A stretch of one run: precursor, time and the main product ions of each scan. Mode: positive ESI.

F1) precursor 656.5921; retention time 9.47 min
```text
656.5943 = 136
639.5826 = 142
639.5577 = 33
639.4286 = 104
621.4170 = 145
591.3689 = 261
591.3450 = 31
579.3237 = 93
369.3507 = 999
309.0472 = 177
281.0113 = 54
271.2289 = 50
259.2354 = 35
215.1793 = 32
175.1475 = 37
161.1267 = 30
135.1160 = 30
```

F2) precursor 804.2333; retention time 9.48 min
```text
804.2272 = 501
786.6741 = 149
785.7737 = 99
613.8943 = 88
612.8862 = 591
611.8699 = 999
611.8450 = 131
518.4304 = 40
508.4371 = 159
506.4477 = 159
505.4111 = 119
501.7092 = 337
501.6859 = 602
500.7057 = 356
500.6869 = 915
499.7202 = 229
499.6927 = 277
499.6711 = 607
498.6635 = 316
445.1316 = 75
445.1063 = 37
429.0804 = 860
371.1029 = 336
371.0872 = 255
355.0714 = 673
341.0106 = 277
281.0532 = 519
266.9917 = 58
223.0675 = 330
```

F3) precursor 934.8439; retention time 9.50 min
```text
917.7229 = 435
647.4991 = 67
635.4713 = 36
625.5163 = 590
623.5009 = 999
615.5020 = 56
613.4796 = 136
339.2884 = 90
337.2742 = 65
88.1135 = 119
```

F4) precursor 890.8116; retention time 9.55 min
```text
873.7456 = 427
855.7353 = 34
647.5029 = 40
645.4832 = 38
623.5046 = 31
621.4856 = 36
619.4693 = 43
617.5121 = 721
603.5345 = 327
599.5042 = 36
597.4875 = 40
595.4716 = 82
593.5130 = 68
593.4533 = 41
591.4977 = 999
589.4800 = 47
577.5185 = 495
575.5031 = 66
571.4709 = 186
569.4570 = 147
545.4546 = 233
```

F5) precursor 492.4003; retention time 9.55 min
```text
492.4031 = 412
475.2981 = 260
419.2343 = 109
383.0359 = 59
363.1775 = 49
363.1634 = 87
307.1132 = 49
102.1282 = 999
100.1128 = 39
88.1114 = 34
```

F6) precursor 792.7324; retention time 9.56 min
```text
775.6717 = 285
757.6470 = 36
605.5408 = 46
603.5268 = 750
602.5217 = 359
601.5144 = 64
577.5122 = 105
576.5040 = 54
575.4940 = 504
574.4899 = 246
573.4905 = 81
549.4802 = 178
548.4756 = 148
547.4670 = 252
546.4595 = 160
545.4582 = 51
521.4474 = 322
520.4433 = 283
519.4372 = 162
518.4288 = 48
495.4307 = 969
494.4297 = 999
493.4188 = 886
492.4105 = 543
491.4102 = 164
264.2411 = 36
263.2390 = 37
```

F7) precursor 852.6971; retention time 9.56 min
```text
852.6965 = 999
834.6103 = 24
817.6485 = 80
801.6396 = 60
793.6204 = 24
770.6439 = 137
770.6062 = 47
637.5272 = 28
628.5464 = 14
623.5212 = 88
599.5034 = 21
597.4914 = 21
595.4800 = 27
587.4958 = 14
579.4976 = 51
575.5054 = 13
565.4932 = 27
551.5011 = 26
549.4910 = 26
533.4648 = 64
531.4419 = 58
507.4543 = 38
507.4238 = 62
311.2447 = 25
297.0796 = 19
201.1613 = 8
184.0711 = 53
```

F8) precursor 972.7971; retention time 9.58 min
```text
972.7882 = 999
955.7078 = 31
937.7941 = 15
907.6573 = 38
890.6798 = 30
877.6279 = 15
877.5870 = 22
871.6478 = 33
847.5502 = 105
796.6263 = 42
670.4824 = 65
623.2930 = 19
453.3558 = 21
100.1127 = 175
74.0951 = 17
```

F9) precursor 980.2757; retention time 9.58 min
```text
980.2759 = 999
963.2520 = 22
725.1672 = 6
503.1084 = 126
429.0898 = 160
415.0338 = 32
400.9868 = 6
369.1219 = 13
355.0702 = 107
341.0183 = 46
326.9669 = 7
295.1037 = 19
281.0513 = 105
266.9990 = 7
221.0845 = 44
207.0328 = 16
147.0657 = 11
```

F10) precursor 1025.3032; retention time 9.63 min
```text
1025.2961 = 999
100.1187 = 11
59.0630 = 30
```

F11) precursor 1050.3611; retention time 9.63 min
```text
1050.3549 = 999
100.1130 = 129
88.1137 = 494
88.0793 = 109
```

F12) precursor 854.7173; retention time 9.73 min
```text
854.7183 = 999
837.6996 = 62
837.6583 = 9
836.8289 = 14
836.7787 = 25
819.6914 = 16
772.6411 = 140
767.6011 = 15
623.5194 = 8
609.4874 = 13
601.5176 = 28
599.5060 = 118
597.4903 = 61
597.4534 = 19
595.4700 = 13
587.5028 = 28
585.4935 = 9
583.4662 = 18
575.4970 = 15
573.4843 = 12
569.4503 = 15
561.4809 = 30
559.4731 = 48
557.4610 = 35
557.4341 = 12
555.4217 = 15
547.4761 = 13
545.4460 = 23
535.4685 = 98
533.4511 = 53
509.4503 = 13
337.2750 = 15
335.2509 = 8
287.2341 = 10
184.0714 = 10
121.0983 = 10
```

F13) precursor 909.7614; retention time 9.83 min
```text
909.7556 = 999
899.7081 = 22
899.6788 = 16
892.6789 = 14
824.6778 = 205
603.5437 = 11
589.5035 = 6
355.0818 = 9
299.1973 = 7
59.0636 = 56
```

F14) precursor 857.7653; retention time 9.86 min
```text
840.7145 = 797
822.7061 = 118
618.5153 = 47
600.5045 = 875
599.5054 = 368
598.4865 = 618
597.4857 = 272
588.5047 = 49
586.4911 = 110
584.4789 = 92
583.4756 = 41
576.5066 = 154
575.5029 = 66
574.4903 = 48
573.4819 = 32
572.4772 = 87
571.4703 = 49
564.5095 = 48
562.4894 = 793
561.4855 = 472
560.4732 = 999
559.4690 = 515
558.4575 = 64
557.4592 = 38
338.2784 = 64
337.2724 = 109
263.2373 = 47
261.2214 = 64
```

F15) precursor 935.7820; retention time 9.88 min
```text
935.7761 = 999
932.7076 = 8
900.7525 = 8
891.6956 = 15
875.6006 = 8
850.6939 = 204
59.0632 = 45
```

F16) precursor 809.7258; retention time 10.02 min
```text
809.7296 = 999
792.6105 = 12
774.6326 = 53
758.5929 = 60
581.5125 = 10
579.5436 = 17
566.5302 = 26
551.4939 = 13
549.4888 = 19
547.4625 = 6
527.4692 = 31
510.4594 = 6
509.4681 = 19
495.4452 = 31
495.4348 = 40
184.0850 = 13
184.0734 = 94
59.0637 = 58
```

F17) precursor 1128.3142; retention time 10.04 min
```text
1128.3123 = 999
1111.2821 = 37
651.1443 = 11
577.1245 = 14
503.1020 = 51
429.0871 = 142
415.0371 = 11
400.9823 = 5
369.1221 = 13
355.0706 = 131
341.0171 = 34
295.1027 = 17
281.0510 = 49
267.0012 = 8
221.0840 = 37
207.0320 = 11
147.0654 = 6
```

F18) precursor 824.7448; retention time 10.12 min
```text
824.7508 = 999
807.7357 = 25
607.5259 = 25
580.5415 = 16
579.5154 = 104
578.5406 = 21
578.5042 = 102
577.5154 = 83
577.5019 = 11
575.5139 = 32
575.4918 = 19
553.5078 = 16
553.4978 = 16
552.4986 = 41
551.4854 = 88
550.5082 = 8
550.4780 = 38
550.4626 = 16
549.4771 = 63
549.4540 = 37
548.4763 = 16
547.4766 = 99
527.4803 = 111
526.4752 = 120
525.4791 = 68
524.4677 = 120
523.4714 = 116
522.4510 = 82
521.4534 = 36
494.4304 = 20
184.0684 = 41
```

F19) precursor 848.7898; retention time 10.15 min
```text
831.7319 = 324
813.7255 = 78
603.5269 = 270
602.5217 = 175
601.5227 = 43
579.5261 = 83
578.5244 = 57
577.5097 = 459
576.5070 = 345
575.4962 = 999
574.4911 = 751
573.4875 = 240
553.5089 = 298
552.5074 = 261
551.4954 = 594
550.4911 = 393
549.4818 = 418
548.4780 = 212
547.4734 = 101
314.2772 = 31
313.2725 = 32
```

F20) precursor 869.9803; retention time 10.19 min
```text
852.7141 = 401
599.5100 = 504
588.6054 = 999
553.4920 = 161
550.4993 = 322
265.2760 = 559
264.2678 = 557
113.0999 = 365
89.1147 = 194
```

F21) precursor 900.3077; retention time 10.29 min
```text
883.7673 = 95
882.7631 = 279
881.8522 = 35
627.5267 = 72
626.5231 = 358
625.5182 = 139
604.5376 = 47
603.5301 = 42
602.5235 = 83
601.5154 = 95
600.5093 = 258
599.5003 = 131
579.5244 = 193
578.5220 = 999
577.5182 = 536
576.5078 = 91
575.5033 = 54
552.5070 = 31
340.2935 = 43
339.2907 = 51
314.2790 = 34
313.2729 = 66
288.2402 = 41
287.2369 = 68
270.2295 = 33
269.2274 = 49
203.1788 = 48
```

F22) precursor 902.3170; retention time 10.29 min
```text
902.3271 = 999
900.7989 = 95
885.7763 = 279
884.7573 = 578
883.8625 = 148
883.7672 = 132
628.5248 = 217
627.5297 = 493
626.5242 = 270
613.8938 = 335
612.8901 = 73
604.5367 = 128
604.5163 = 51
603.5302 = 225
602.5136 = 359
601.5131 = 532
600.4994 = 149
599.4996 = 62
598.8826 = 52
597.8677 = 539
580.5285 = 912
579.5242 = 989
578.5234 = 791
577.5096 = 311
576.5009 = 92
341.2958 = 115
340.2978 = 92
315.2825 = 90
314.2855 = 98
314.2719 = 58
313.2672 = 71
289.2497 = 65
287.2439 = 129
271.2375 = 49
204.1865 = 61
203.1820 = 106
```

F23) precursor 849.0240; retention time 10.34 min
```text
831.7424 = 37
603.5347 = 128
577.5180 = 274
575.5020 = 999
551.5023 = 688
549.4874 = 400
547.4723 = 50
```

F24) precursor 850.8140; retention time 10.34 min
```text
833.7543 = 40
605.5394 = 85
604.5402 = 47
579.5256 = 151
578.5233 = 137
577.5109 = 999
576.5078 = 832
575.5042 = 239
553.5109 = 452
552.5070 = 438
551.4991 = 357
550.4914 = 200
549.4870 = 88
```

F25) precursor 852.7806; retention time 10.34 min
```text
852.7840 = 999
817.6741 = 12
607.5652 = 21
607.5292 = 10
606.5650 = 10
606.5382 = 15
605.5472 = 21
605.5175 = 8
581.5180 = 20
580.5236 = 42
579.5626 = 8
579.5188 = 175
578.5115 = 206
577.5090 = 184
576.5109 = 71
555.5104 = 59
554.5161 = 134
553.5065 = 152
552.5072 = 93
551.5143 = 12
551.4893 = 43
550.4871 = 34
549.7446 = 10
315.2757 = 7
314.2734 = 7
265.2474 = 10
```

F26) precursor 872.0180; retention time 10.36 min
```text
601.5210 = 511
598.4959 = 509
575.4996 = 999
575.4717 = 250
574.4852 = 499
```

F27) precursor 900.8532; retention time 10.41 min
```text
897.9200 = 37
883.7725 = 674
865.7645 = 106
627.5328 = 337
605.5457 = 183
603.5308 = 930
601.5157 = 999
599.5009 = 573
577.5175 = 290
575.5025 = 92
339.2897 = 65
337.2734 = 31
289.2530 = 34
265.2527 = 45
263.2370 = 70
```

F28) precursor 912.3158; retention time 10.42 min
```text
912.3145 = 999
909.3785 = 10
900.8223 = 30
895.7604 = 39
894.8658 = 176
883.7813 = 39
627.5339 = 56
625.5234 = 39
614.6241 = 38
613.8878 = 23
613.5162 = 35
612.9061 = 21
612.8818 = 66
612.6225 = 23
611.8854 = 133
611.5139 = 16
610.8693 = 150
609.8643 = 260
608.8903 = 26
608.8575 = 321
607.8483 = 231
606.8497 = 21
605.5537 = 47
603.5341 = 90
601.5180 = 115
599.5047 = 84
591.5646 = 12
591.5337 = 129
589.5193 = 19
577.5136 = 51
287.2321 = 24
269.2260 = 15
264.2636 = 16
```

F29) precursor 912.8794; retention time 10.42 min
```text
895.7766 = 220
894.8636 = 999
639.5397 = 45
627.5393 = 45
625.5181 = 222
615.5356 = 57
614.6227 = 186
613.5154 = 215
611.5074 = 42
603.5399 = 37
599.5006 = 39
591.5349 = 794
589.5166 = 49
565.5240 = 52
339.2892 = 42
287.2370 = 74
269.2247 = 43
264.2691 = 159
203.1799 = 40
```

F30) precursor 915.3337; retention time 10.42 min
```text
915.3347 = 999
896.8765 = 58
614.8900 = 14
613.8904 = 86
612.8861 = 256
611.8787 = 430
610.8693 = 384
609.8685 = 46
```

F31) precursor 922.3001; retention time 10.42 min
```text
922.2984 = 999
919.3323 = 19
625.5333 = 15
617.9181 = 27
616.9049 = 27
616.8816 = 19
615.9241 = 17
615.8970 = 15
614.9058 = 11
612.8879 = 11
577.5384 = 40
102.1286 = 22
```

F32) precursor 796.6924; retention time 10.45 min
```text
579.5303 = 122
551.5046 = 591
523.4727 = 999
495.4438 = 119
368.1925 = 36
367.1952 = 70
184.0709 = 132
100.1122 = 291
```

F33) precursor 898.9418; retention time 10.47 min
```text
881.7533 = 492
863.7337 = 36
625.5186 = 302
603.5345 = 191
601.5167 = 999
599.5012 = 878
597.4856 = 49
577.5176 = 913
575.5033 = 107
551.4996 = 40
339.2888 = 67
313.2742 = 41
287.2372 = 69
269.2291 = 42
203.1775 = 31
```

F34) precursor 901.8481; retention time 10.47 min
```text
884.7754 = 523
883.8641 = 36
866.7628 = 99
628.5366 = 484
627.5328 = 210
606.5519 = 267
605.5479 = 130
604.5367 = 668
603.5323 = 342
602.5215 = 999
601.5177 = 509
600.5055 = 327
599.5016 = 159
580.5365 = 35
578.5215 = 759
577.5176 = 450
576.5037 = 30
552.5050 = 116
551.5005 = 92
340.2922 = 42
339.2885 = 76
313.2732 = 48
289.2521 = 50
271.2421 = 33
```

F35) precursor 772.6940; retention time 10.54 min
```text
772.6971 = 999
370.3543 = 67
344.1969 = 56
343.1931 = 76
184.0733 = 47
100.1132 = 320
83.0908 = 47
```

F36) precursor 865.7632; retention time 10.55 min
```text
855.7368 = 40
848.7663 = 134
805.5151 = 39
609.5510 = 139
606.5626 = 63
605.5527 = 46
603.5348 = 84
592.5340 = 999
591.5319 = 516
585.5418 = 33
583.5223 = 229
581.5128 = 33
579.5298 = 103
578.5183 = 958
577.5194 = 596
566.5211 = 997
565.5199 = 594
564.4990 = 32
563.5101 = 140
```

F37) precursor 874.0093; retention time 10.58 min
```text
870.9737 = 32
857.7587 = 85
856.8591 = 85
856.7509 = 256
856.7250 = 95
758.5605 = 50
603.5372 = 47
602.5276 = 76
602.5153 = 164
601.5222 = 59
600.5084 = 733
599.5164 = 59
599.5002 = 92
594.6188 = 62
578.5196 = 160
577.5142 = 149
576.5081 = 999
575.5054 = 473
574.5981 = 58
574.4954 = 233
573.4948 = 90
552.5110 = 34
551.5055 = 51
369.3563 = 151
313.2768 = 45
261.2206 = 49
```

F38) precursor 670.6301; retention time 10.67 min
```text
670.6364 = 728
373.3673 = 410
372.3622 = 907
371.3578 = 999
370.3745 = 137
370.3553 = 618
369.3519 = 221
261.2442 = 34
204.1833 = 30
190.1628 = 39
181.1878 = 66
176.1547 = 65
162.1386 = 54
161.1269 = 45
150.1284 = 52
148.1192 = 90
```

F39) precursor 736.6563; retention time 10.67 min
```text
736.6579 = 999
701.5668 = 17
431.2790 = 68
367.1700 = 50
178.9998 = 31
116.1475 = 64
116.1385 = 56
88.1137 = 121
88.0757 = 440
70.0703 = 55
```

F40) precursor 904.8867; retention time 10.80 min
```text
887.8075 = 90
631.5676 = 222
607.5659 = 464
605.5497 = 999
603.5345 = 914
577.5213 = 91
575.5051 = 137
341.3062 = 31
265.2542 = 35
```

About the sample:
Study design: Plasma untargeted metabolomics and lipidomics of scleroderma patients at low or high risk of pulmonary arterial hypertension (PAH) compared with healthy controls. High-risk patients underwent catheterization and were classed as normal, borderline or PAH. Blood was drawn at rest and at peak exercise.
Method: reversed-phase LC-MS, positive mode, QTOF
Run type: pooled QC
Dataset: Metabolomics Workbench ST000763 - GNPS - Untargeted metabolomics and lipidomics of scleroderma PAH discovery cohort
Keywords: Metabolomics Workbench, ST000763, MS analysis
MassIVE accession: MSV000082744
